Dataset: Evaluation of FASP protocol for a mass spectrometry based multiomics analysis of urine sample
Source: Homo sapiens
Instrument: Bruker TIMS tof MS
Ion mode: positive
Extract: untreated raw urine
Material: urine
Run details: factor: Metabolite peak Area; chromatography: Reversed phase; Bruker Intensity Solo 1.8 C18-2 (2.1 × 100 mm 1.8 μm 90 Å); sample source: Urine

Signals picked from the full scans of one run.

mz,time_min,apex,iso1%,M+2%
61.006,7.49,2.8e3,-,-
320.072,7.49,2.1e3,-,-
146.058,7.49,2.1e3,-,-
76.038,7.49,2.0e3,-,-
281.145,7.49,1.9e3,-,-
74.014,7.49,1.8e3,-,-
225.156,7.50,6.4e3,16,-
213.109,7.50,4.7e3,22,-
382.115,7.50,4.0e3,-,-
391.094,7.50,3.4e3,28,-
313.139,7.50,2.4e3,-,-
303.091,7.50,2.0e3,-,-
360.207,7.51,4.0e3,29,-
369.147,7.51,3.0e3,-,-
468.234,7.51,2.2e3,34,-
559.268,7.52,2.5e3,44,-
316.150,7.52,2.5e3,-,-
189.052,7.52,1.7e3,-,-
405.075,7.53,9.3e3,-,-
368.202,7.53,2.3e3,-,-
388.264,7.53,1.9e3,-,-
358.217,7.54,4.8e3,-,-
612.238,7.54,2.9e3,51,-
427.058,7.54,2.7e3,-,-
331.098,7.54,2.6e3,-,-
210.073,7.54,2.0e3,-,-
277.114,7.55,4.0e3,-,-
292.114,7.55,2.5e3,-,-
167.068,7.55,2.1e3,-,-
434.109,7.55,1.8e3,-,-
227.172,7.56,4.5e3,17,-
257.077,7.56,3.9e3,-,-
205.083,7.56,3.4e3,-,-
342.197,7.56,3.3e3,23,-
239.136,7.56,2.7e3,-,-
354.222,7.56,2.4e3,-,-
411.121,7.56,1.9e3,-,-
107.047,7.56,1.9e3,-,-
387.120,7.57,4.8e3,17,17
135.042,7.57,3.4e3,-,-
62.059,7.58,3.1e3,-,-
192.099,7.58,2.2e3,-,-
303.123,7.58,2.1e3,-,-
446.142,7.58,2.1e3,-,-
220.133,7.58,1.9e3,-,-
591.160,7.59,5.3e3,34,-
203.067,7.59,4.2e3,-,-
232.055,7.59,1.9e3,-,-
177.037,7.59,1.8e3,-,-
350.082,7.60,7.3e3,15,-
433.106,7.60,6.6e3,-,-
174.052,7.60,5.0e3,-,-
159.026,7.60,3.1e3,-,-
327.102,7.60,2.3e3,34,-
265.103,7.60,2.2e3,-,-
324.139,7.60,1.7e3,-,-
349.170,7.60,1.7e3,-,-
474.245,7.61,2.6e3,32,-
349.084,7.61,2.0e3,-,-
373.142,7.61,2.0e3,-,-
369.233,7.62,9.4e3,21,-
480.180,7.62,5.9e3,28,-
458.250,7.62,4.3e3,27,-
237.069,7.62,3.4e3,-,-
291.082,7.62,2.0e3,-,-
211.130,7.62,1.7e3,-,-
238.104,7.63,3.7e3,24,-
441.132,7.63,3.1e3,28,-
193.156,7.63,3.0e3,20,-
305.181,7.63,2.9e3,-,-
430.325,7.63,1.8e3,40,-
338.227,7.64,3.1e3,-,-
387.196,7.64,2.8e3,-,-
484.177,7.64,2.2e3,37,-
157.062,7.64,2.2e3,-,-
374.248,7.64,2.1e3,-,-
335.069,7.64,1.8e3,-,-
133.062,7.64,1.7e3,-,-
199.018,7.65,7.9e3,-,-
185.057,7.65,7.4e3,-,-
194.063,7.65,7.2e3,-,-
231.062,7.65,7.2e3,17,-
121.063,7.65,6.0e3,-,-
413.145,7.65,5.6e3,68,-
148.058,7.65,5.1e3,-,-
173.057,7.65,5.0e3,-,-
248.088,7.65,3.4e3,-,-
211.166,7.65,3.4e3,-,-
84.043,7.65,3.2e3,-,-
301.139,7.65,2.4e3,-,-
334.087,7.66,4.4e3,21,-
206.077,7.66,3.0e3,-,-
220.094,7.66,2.8e3,-,-
318.223,7.66,2.7e3,-,-
426.199,7.66,1.8e3,-,-
514.257,7.66,1.8e3,43,-
326.191,7.67,4.9e3,36,-
175.145,7.67,3.9e3,23,-
175.073,7.67,3.4e3,-,-
141.016,7.67,2.1e3,-,-
285.181,7.68,5.2e3,-,-
381.170,7.68,2.9e3,-,-
325.127,7.68,1.9e3,-,-
205.140,7.69,6.5e3,-,-
187.130,7.70,7.2e3,-,-
363.160,7.70,4.0e3,15,-
345.149,7.70,3.5e3,34,-
79.053,7.70,2.4e3,-,-
172.058,7.70,2.0e3,-,-
169.120,7.71,9.2e3,13,-
496.174,7.71,5.2e3,-,-
215.125,7.71,4.6e3,-,-
376.264,7.71,4.2e3,30,-
109.063,7.71,3.7e3,-,-
259.140,7.71,2.0e3,-,-
407.090,7.71,1.9e3,-,-
235.093,7.71,1.8e3,-,-
383.125,7.72,2.6e3,-,-
435.246,7.72,2.3e3,36,-
352.169,7.72,1.7e3,-,-
369.124,7.73,8.0e3,-,-
303.151,7.73,7.5e3,-,-
184.094,7.73,6.5e3,16,-
81.069,7.73,5.4e3,-,-
218.078,7.73,2.7e3,-,-
392.150,7.73,2.7e3,-,-
177.071,7.73,2.6e3,-,-
50.014,7.73,2.4e3,-,-
77.037,7.73,2.0e3,-,-
105.032,7.73,1.9e3,-,-
359.126,7.74,4.2e3,20,-
211.141,7.74,4.2e3,22,-
304.151,7.74,3.4e3,-,-
143.104,7.74,2.2e3,-,-
164.035,7.74,2.1e3,-,-
197.077,7.74,1.9e3,-,-
240.120,7.75,8.4e3,-,-
300.086,7.75,2.1e3,-,-
181.083,7.76,3.1e3,-,-
125.094,7.76,2.9e3,-,-
245.125,7.76,2.8e3,-,-
333.164,7.76,2.3e3,-,-
284.128,7.76,2.3e3,-,-
550.256,7.76,2.1e3,-,-
398.175,7.76,1.7e3,29,-
209.078,7.77,5.4e3,-,-
385.107,7.77,5.3e3,18,-
395.128,7.77,3.9e3,-,-
370.217,7.77,3.9e3,26,-
199.093,7.77,3.9e3,-,-
441.133,7.77,3.5e3,-,-
456.181,7.77,2.6e3,26,-
481.182,7.77,1.8e3,-,-
397.105,7.78,6.1e3,19,-
253.140,7.78,4.5e3,22,-
267.119,7.78,2.8e3,-,-
354.222,7.78,2.6e3,-,-
84.043,7.78,2.3e3,-,-
279.127,7.79,7.5e3,-,-
269.145,7.79,7.2e3,-,-
431.091,7.79,6.2e3,24,-
193.084,7.79,4.6e3,-,-
147.074,7.79,4.3e3,-,-
235.130,7.79,2.6e3,-,-
509.194,7.79,2.1e3,38,-
239.136,7.79,1.9e3,-,-
290.174,7.79,1.9e3,30,-
469.162,7.79,1.8e3,-,-
352.098,7.80,6.2e3,23,-
130.063,7.80,5.9e3,-,-
151.073,7.80,4.5e3,-,-
129.064,7.80,4.4e3,-,-
268.114,7.80,4.0e3,-,-
315.155,7.80,3.7e3,25,-
297.144,7.80,3.7e3,-,-
53.038,7.80,3.0e3,-,-
51.022,7.80,2.6e3,-,-
198.050,7.80,2.0e3,-,-
264.122,7.80,1.9e3,-,-
343.218,7.81,4.8e3,-,-
58.064,7.81,4.0e3,-,-
194.078,7.81,3.3e3,-,-
340.153,7.81,3.0e3,-,-
507.251,7.81,2.6e3,-,-
316.124,7.81,2.5e3,-,-
225.145,7.81,2.3e3,-,-
370.127,7.81,2.0e3,-,-
252.120,7.81,1.9e3,-,-
334.199,7.81,1.8e3,-,-
204.066,7.81,1.8e3,-,-
137.057,7.82,4.3e3,-,-
342.259,7.82,3.9e3,-,-
394.191,7.82,2.5e3,-,-
116.069,7.83,3.8e3,-,-
305.107,7.83,3.4e3,25,-
265.114,7.83,2.8e3,-,-
315.118,7.83,2.3e3,-,-
323.153,7.83,1.8e3,-,-
301.171,7.84,2.8e3,-,-
196.094,7.84,1.8e3,-,-
